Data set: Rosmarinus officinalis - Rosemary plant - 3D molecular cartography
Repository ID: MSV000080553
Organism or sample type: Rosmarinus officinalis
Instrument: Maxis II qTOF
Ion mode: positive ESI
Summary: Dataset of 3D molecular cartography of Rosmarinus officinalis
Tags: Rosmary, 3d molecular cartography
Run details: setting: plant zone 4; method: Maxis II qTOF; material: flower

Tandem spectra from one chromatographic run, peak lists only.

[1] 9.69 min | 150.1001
	74.986,"3"
	92.048,"12"
	109.076,"25"
	150.101,"100"

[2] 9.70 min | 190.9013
	163.110,"21"
	190.901,"100"

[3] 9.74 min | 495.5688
	243.315,"32"
	491.191,"10"
	495.571,"100"

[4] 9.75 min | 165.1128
	123.097,"5"
	124.086,"19"
	145.023,"7"
	148.086,"26"
	165.109,"100"

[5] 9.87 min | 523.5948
	356.284,"100"

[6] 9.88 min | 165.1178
	83.058,"17"
	116.876,"14"
	124.090,"80"
	148.085,"100"

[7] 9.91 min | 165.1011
	124.087,"35"
	148.086,"100"

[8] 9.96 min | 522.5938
	473.331,"8"
	522.592,"100"

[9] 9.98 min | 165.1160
	107.063,"37"
	124.086,"100"
	148.086,"20"
	148.103,"8"

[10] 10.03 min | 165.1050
	105.115,"16"
	107.066,"51"
	124.084,"72"
	148.084,"100"

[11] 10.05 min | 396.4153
	285.296,"13"
	318.871,"18"
	331.717,"3"
	396.415,"100"

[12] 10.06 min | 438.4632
	242.282,"100"

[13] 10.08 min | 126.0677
	110.502,"10"
	126.064,"100"

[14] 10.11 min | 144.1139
	103.955,"16"
	120.947,"16"
	121.966,"100"
	123.941,"6"
	126.971,"17"
	127.975,"14"
	131.960,"36"
	144.115,"13"

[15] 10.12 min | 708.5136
	307.106,"10"
	327.075,"21"
	383.143,"36"
	420.905,"5"
	439.202,"34"
	439.255,"11"
	495.265,"92"
	551.351,"10"
	607.389,"11"
	607.985,"6"
	608.387,"8"
	663.457,"100"
	664.448,"20"
	708.523,"38"

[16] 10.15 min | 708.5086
	251.044,"5"
	327.080,"27"
	383.134,"21"
	439.200,"43"
	440.206,"4"
	495.262,"60"
	496.285,"4"
	551.325,"37"
	552.316,"5"
	607.390,"35"
	663.451,"100"
	663.522,"4"
	664.467,"10"
	708.505,"69"

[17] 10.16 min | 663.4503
	262.842,"6"
	307.104,"6"
	327.076,"20"
	383.136,"52"
	418.206,"7"
	439.199,"51"
	440.211,"10"
	495.263,"100"
	496.263,"9"
	551.325,"47"
	552.324,"8"
	607.388,"70"
	608.379,"9"
	663.447,"89"

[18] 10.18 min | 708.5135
	327.079,"18"
	383.138,"18"
	383.373,"5"
	439.201,"44"
	453.513,"6"
	495.177,"6"
	495.269,"37"
	496.271,"9"
	551.328,"35"
	607.390,"58"
	608.394,"15"
	663.455,"100"
	664.473,"16"
	708.507,"84"

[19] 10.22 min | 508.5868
	508.544,"22"
	508.581,"100"

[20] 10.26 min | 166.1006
	91.922,"1"
	123.083,"3"
	124.088,"38"
	125.068,"10"
	125.085,"7"
	149.070,"5"
	166.097,"100"

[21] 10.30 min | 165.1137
	83.061,"42"
	95.072,"35"
	123.087,"37"
	124.084,"100"
	148.092,"71"

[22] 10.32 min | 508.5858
	305.922,"75"
	333.020,"100"

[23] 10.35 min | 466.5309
	270.305,"5"
	320.077,"12"
	453.549,"12"
	466.526,"100"

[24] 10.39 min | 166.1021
	124.086,"100"
	125.076,"17"
	125.107,"6"
	148.091,"9"
	149.065,"9"
